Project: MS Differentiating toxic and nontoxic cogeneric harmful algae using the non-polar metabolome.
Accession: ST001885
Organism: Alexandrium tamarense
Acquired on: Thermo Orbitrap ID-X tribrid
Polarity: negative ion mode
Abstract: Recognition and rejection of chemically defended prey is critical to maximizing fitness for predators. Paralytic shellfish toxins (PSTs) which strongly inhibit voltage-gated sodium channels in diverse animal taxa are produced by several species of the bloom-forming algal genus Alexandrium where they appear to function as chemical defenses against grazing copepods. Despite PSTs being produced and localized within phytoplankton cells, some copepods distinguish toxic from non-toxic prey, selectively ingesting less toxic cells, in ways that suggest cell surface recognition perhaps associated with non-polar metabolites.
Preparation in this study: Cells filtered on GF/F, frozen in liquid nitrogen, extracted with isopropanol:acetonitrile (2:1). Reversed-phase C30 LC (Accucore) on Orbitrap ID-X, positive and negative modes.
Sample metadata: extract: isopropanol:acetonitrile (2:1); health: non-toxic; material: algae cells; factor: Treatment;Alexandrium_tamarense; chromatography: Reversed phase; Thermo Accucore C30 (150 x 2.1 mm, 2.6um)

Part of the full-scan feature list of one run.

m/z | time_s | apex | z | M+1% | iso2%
1436.165 | 313 | 1.3e5 | 1 | 91 | 40
627.465 | 313 | 1.1e5 | - | - | -
695.504 | 313 | 3.6e5 | 1 | 41 | -
844.595 | 313 | 1.3e5 | - | - | -
648.521 | 313 | 8.6e4 | - | - | -
511.485 | 314 | 1.1e5 | - | - | -
620.526 | 314 | 8.7e4 | - | - | -
1071.628 | 314 | 8.2e4 | - | - | -
1018.661 | 315 | 4.9e5 | 1 | 65 | 22
635.489 | 315 | 4.8e5 | 1 | 51 | -
571.497 | 315 | 2.2e5 | 1 | 40 | 37
749.534 | 315 | 2.1e5 | 1 | 43 | -
638.536 | 315 | 1.9e5 | 1 | 36 | -
1252.977 | 315 | 1.9e5 | - | - | -
731.594 | 315 | 1.6e5 | 1 | 45 | -
844.571 | 315 | 1.4e5 | 1 | 48 | -
940.645 | 315 | 1.3e5 | - | - | -
1011.572 | 315 | 9.6e4 | 1 | 79 | -
625.460 | 315 | 9.1e4 | - | - | -
1626.109 | 315 | 3.6e5 | 1 | 128 | 79
1490.057 | 315 | 3.6e5 | 1 | 105 | 60
1279.974 | 315 | 2.8e5 | 1 | 86 | 44
1115.609 | 315 | 2.4e5 | 1 | 85 | 33
981.523 | 315 | 2.0e5 | 1 | 55 | -
1045.603 | 315 | 1.0e5 | - | - | -
667.515 | 315 | 9.8e4 | - | - | -
967.507 | 315 | 9.5e4 | - | - | -
984.542 | 316 | 1.5e5 | - | - | -
1975.184 | 316 | 1.4e5 | 1 | 126 | -
746.487 | 316 | 2.4e5 | - | - | -
1542.023 | 316 | 2.0e5 | 1 | 99 | -
983.539 | 316 | 1.4e5 | - | - | -
1578.082 | 316 | 1.1e5 | - | - | -
368.999 | 316 | 9.5e4 | - | - | -
826.569 | 317 | 2.7e5 | 1 | 55 | -
1859.205 | 317 | 2.6e5 | 1 | 85 | 90
793.474 | 317 | 2.0e5 | 1 | 41 | -
1684.081 | 317 | 1.5e5 | 1 | 126 | -
1089.504 | 317 | 1.1e5 | - | - | -
749.467 | 317 | 1.0e5 | - | - | -
764.581 | 317 | 1.0e5 | 1 | 55 | -
696.486 | 317 | 8.9e4 | - | - | -
970.519 | 318 | 4.8e5 | - | - | -
1836.063 | 318 | 3.7e5 | 1 | 136 | -
173.435 | 318 | 2.7e5 | - | - | -
959.539 | 318 | 1.7e5 | - | - | -
1930.047 | 318 | 1.4e5 | 1 | 99 | -
782.525 | 318 | 1.1e5 | - | - | -
945.203 | 318 | 1.1e5 | - | - | -
1051.550 | 318 | 1.1e5 | - | - | -
961.963 | 318 | 1.0e5 | - | - | -
1699.091 | 318 | 8.7e4 | 1 | 105 | -
946.194 | 318 | 8.3e4 | - | - | -
1065.512 | 319 | 2.5e5 | 1 | 47 | -
1053.455 | 319 | 1.5e5 | 1 | 54 | -
1008.535 | 320 | 2.0e5 | 1 | 100 | 29
1027.494 | 320 | 1.6e5 | - | - | -
1570.037 | 320 | 8.5e4 | - | - | -
1024.518 | 320 | 3.1e5 | 1 | 46 | -
200.859 | 320 | 1.6e5 | - | - | -
1041.509 | 320 | 1.5e5 | 1 | 59 | -
1932.053 | 320 | 1.4e5 | 1 | 80 | -
1036.531 | 320 | 9.3e4 | - | - | -
1085.529 | 320 | 8.9e4 | - | - | -
1840.067 | 321 | 1.5e5 | 1 | 54 | -
1050.546 | 321 | 1.3e5 | - | - | -
705.512 | 321 | 1.0e5 | - | - | -
1793.096 | 321 | 1.1e5 | 1 | 122 | -
1635.164 | 321 | 9.4e4 | - | - | -
1090.508 | 322 | 1.2e5 | - | - | -
519.027 | 322 | 9.2e4 | - | - | -
884.564 | 322 | 4.8e5 | 1 | 52 | 16
1518.061 | 322 | 3.9e5 | 1 | 43 | -
1517.058 | 322 | 2.2e5 | - | - | -
1697.090 | 322 | 1.6e5 | 1 | 61 | -
676.513 | 322 | 1.5e5 | - | - | -
1592.040 | 322 | 1.4e5 | 1 | 132 | -
997.519 | 322 | 1.3e5 | 1 | 68 | -
1696.085 | 322 | 9.7e4 | - | - | -
985.538 | 323 | 2.6e5 | - | - | -
1742.106 | 323 | 2.6e5 | 1 | 64 | 35
775.558 | 323 | 2.4e5 | - | - | -
598.497 | 323 | 2.1e5 | 1 | 32 | 51
722.503 | 323 | 1.4e5 | 1 | 64 | -
994.634 | 323 | 1.2e5 | 1 | 96 | -
967.507 | 323 | 9.9e4 | - | - | -
993.560 | 323 | 9.4e4 | 1 | 92 | -
651.026 | 323 | 8.3e4 | - | - | -
900.658 | 323 | 5.0e5 | 1 | 61 | 23
1354.006 | 323 | 3.4e5 | - | - | -
796.503 | 323 | 3.0e5 | - | - | -
1403.847 | 323 | 1.6e5 | 1 | 84 | -
667.515 | 323 | 1.5e5 | - | - | -
1534.055 | 323 | 1.5e5 | - | - | -
1353.009 | 323 | 8.4e4 | - | - | -
1833.047 | 323 | 8.1e4 | - | - | -
1326.013 | 324 | 3.1e5 | 1 | 118 | -
570.510 | 324 | 2.8e5 | - | - | -
963.495 | 324 | 8.7e4 | - | - | -
929.493 | 325 | 4.1e5 | 1 | 64 | -
